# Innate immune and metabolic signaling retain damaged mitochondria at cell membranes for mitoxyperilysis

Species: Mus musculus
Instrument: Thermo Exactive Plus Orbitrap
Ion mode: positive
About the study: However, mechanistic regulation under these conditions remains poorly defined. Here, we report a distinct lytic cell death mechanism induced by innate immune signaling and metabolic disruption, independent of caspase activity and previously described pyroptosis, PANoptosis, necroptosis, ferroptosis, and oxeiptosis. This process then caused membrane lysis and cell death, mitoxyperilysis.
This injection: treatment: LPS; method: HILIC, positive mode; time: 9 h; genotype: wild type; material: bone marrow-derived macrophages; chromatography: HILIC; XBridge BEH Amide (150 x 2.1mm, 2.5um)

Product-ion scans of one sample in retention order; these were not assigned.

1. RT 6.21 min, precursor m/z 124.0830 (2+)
{"mass": [124.0869,83.0603,83.0559,81.0699,83.0239,82.0525,96.0807,73.8104], "height": [1.000,0.042,0.019,0.015,0.012,0.010,0.010,0.007]}

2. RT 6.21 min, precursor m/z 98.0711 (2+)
{"mass": [98.0712,81.0447,70.0652,57.0450,56.0498,54.0341,81.0698,69.0573,55.0545,57.0212,79.0542,71.0604], "height": [1.000,0.673,0.397,0.240,0.178,0.173,0.070,0.050,0.047,0.037,0.034,0.028]}

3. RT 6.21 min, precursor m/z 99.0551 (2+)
{"mass": [99.0552,58.0290,72.0444,57.0450,82.0480,56.0498,71.0685,58.0528,82.0650,58.0654,70.0651,81.0698,71.0603,55.0374], "height": [1.000,0.371,0.257,0.236,0.141,0.074,0.070,0.063,0.053,0.042,0.041,0.037,0.034,0.033]}

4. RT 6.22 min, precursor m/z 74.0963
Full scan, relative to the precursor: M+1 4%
{"mass": [74.0964], "height": [1.000]}

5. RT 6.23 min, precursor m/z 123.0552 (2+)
{"mass": [123.0553,82.0525,80.0494], "height": [1.000,0.702,0.089]}

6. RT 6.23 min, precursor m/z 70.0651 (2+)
{"mass": [70.0652,68.0496,55.0420,53.0389], "height": [1.000,0.060,0.047,0.008]}

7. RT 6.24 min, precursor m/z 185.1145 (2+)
{"mass": [72.0808,141.1387,114.0914,185.1149,142.1228,168.1383,98.0964,70.0652,112.0995,58.0654,96.0808,126.1277,124.1120,97.0760], "height": [1.000,0.650,0.506,0.416,0.190,0.187,0.180,0.169,0.097,0.088,0.070,0.046,0.042,0.040]}

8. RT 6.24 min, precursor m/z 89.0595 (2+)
{"mass": [89.0597,72.0443,71.0685,72.0807,91.7988,53.5038,71.5837,66.1677,75.8987,87.2088,106.2965,76.6079,52.6921], "height": [1.000,0.186,0.093,0.048,0.042,0.039,0.037,0.037,0.036,0.035,0.034,0.034,0.033]}

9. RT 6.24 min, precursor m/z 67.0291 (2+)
{"mass": [67.0292,67.0543], "height": [1.000,0.016]}

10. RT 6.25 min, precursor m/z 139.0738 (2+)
{"mass": [97.0760,111.0916,98.0964,96.0807,70.0652,122.0964,124.0995,110.0838,94.0651,81.0699,84.0807,98.0474,79.0541], "height": [1.000,0.826,0.726,0.294,0.226,0.200,0.123,0.120,0.092,0.092,0.079,0.069,0.041]}

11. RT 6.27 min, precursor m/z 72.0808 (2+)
{"mass": [72.0808,55.0545,57.0576], "height": [1.000,0.017,0.011]}

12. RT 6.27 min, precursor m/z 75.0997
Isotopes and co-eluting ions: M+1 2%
{"mass": [75.0998,75.0553], "height": [1.000,0.012]}

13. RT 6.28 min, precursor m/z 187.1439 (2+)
{"mass": [187.1440,58.0654,141.1511,123.1168,112.0756,72.0808,88.0215,124.1246], "height": [1.000,0.492,0.096,0.068,0.036,0.027,0.025,0.022]}

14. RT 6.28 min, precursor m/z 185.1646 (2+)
{"mass": [72.0808,141.1386,114.0913,185.1648,98.0964,142.1227,168.1383,70.0652,112.0995,58.0654,96.0807,97.0761,126.1275,124.1121], "height": [1.000,0.705,0.517,0.397,0.201,0.187,0.164,0.138,0.081,0.076,0.076,0.057,0.048,0.042]}

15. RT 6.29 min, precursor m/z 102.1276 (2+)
{"mass": [102.1277,74.0236,74.0964,57.0702,74.0600,58.0654,84.0443,56.0498,72.0808,60.0640,59.0606,84.0808,85.0284,60.0446], "height": [1.000,0.131,0.109,0.090,0.067,0.039,0.038,0.036,0.018,0.011,0.009,0.009,0.009,0.008]}

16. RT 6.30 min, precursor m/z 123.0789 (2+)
{"mass": [82.0525,80.0494,123.0790], "height": [1.000,0.078,0.043]}

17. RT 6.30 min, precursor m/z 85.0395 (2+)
{"mass": [85.0396,85.0760], "height": [1.000,0.023]}

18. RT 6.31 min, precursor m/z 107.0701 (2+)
{"mass": [66.0339,89.0596], "height": [1.000,0.159]}

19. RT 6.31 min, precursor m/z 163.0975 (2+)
{"mass": [54.0341,81.0447,122.0712,163.0977,57.0701,89.0596,136.0869,55.0545], "height": [1.000,0.656,0.519,0.273,0.112,0.085,0.041,0.040]}

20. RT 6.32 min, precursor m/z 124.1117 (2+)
{"mass": [124.1120,83.0603,83.0559,83.0239,81.0698,82.0525,96.0808,79.0542], "height": [1.000,0.553,0.298,0.175,0.171,0.163,0.079,0.076]}

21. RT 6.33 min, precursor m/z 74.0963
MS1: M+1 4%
{"mass": [74.0964], "height": [1.000]}

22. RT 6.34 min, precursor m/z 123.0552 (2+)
{"mass": [123.0552,82.0525,80.0494], "height": [1.000,0.962,0.078]}

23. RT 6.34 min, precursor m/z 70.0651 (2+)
{"mass": [70.0652,68.0495,55.0420,53.0389,54.0341], "height": [1.000,0.061,0.046,0.007,0.006]}

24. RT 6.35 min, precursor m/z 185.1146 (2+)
{"mass": [72.0808,141.1386,114.0913,185.1148,168.1383,98.0964,142.1227,70.0652,112.0994,58.0654,96.0807,126.1276,140.1070,97.0761], "height": [1.000,0.670,0.567,0.406,0.199,0.197,0.195,0.161,0.103,0.095,0.061,0.055,0.043,0.042]}

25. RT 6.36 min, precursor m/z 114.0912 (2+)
{"mass": [114.0913,72.0808,86.0600,70.0652,58.0654,97.0841,96.0807,79.0542,71.0685,86.0964,69.0699,55.0545,97.0648], "height": [1.000,0.374,0.120,0.119,0.067,0.054,0.051,0.044,0.038,0.034,0.028,0.025,0.018]}

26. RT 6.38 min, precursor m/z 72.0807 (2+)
{"mass": [72.0808,55.0545,57.0576,55.0419], "height": [1.000,0.017,0.007,0.006]}

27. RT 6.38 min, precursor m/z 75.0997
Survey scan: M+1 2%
{"mass": [75.0998,58.0290], "height": [1.000,0.009]}

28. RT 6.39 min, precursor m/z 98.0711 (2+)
{"mass": [70.0652,98.0712,81.0447,56.0498,57.0450,81.0698,54.0342,69.0574,79.0542,55.0545,68.0495], "height": [1.000,0.875,0.588,0.513,0.189,0.173,0.158,0.124,0.104,0.095,0.041]}

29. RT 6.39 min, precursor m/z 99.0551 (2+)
{"mass": [99.0553,58.0290,72.0444,57.0450,71.0685,56.0498,82.0481,70.0652,58.0528,82.0731,71.0604,82.0651,57.0531,58.0653], "height": [1.000,0.307,0.195,0.189,0.162,0.120,0.117,0.094,0.058,0.053,0.051,0.048,0.044,0.042]}

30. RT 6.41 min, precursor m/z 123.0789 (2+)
{"mass": [82.0525,80.0494,123.0790], "height": [1.000,0.063,0.052]}
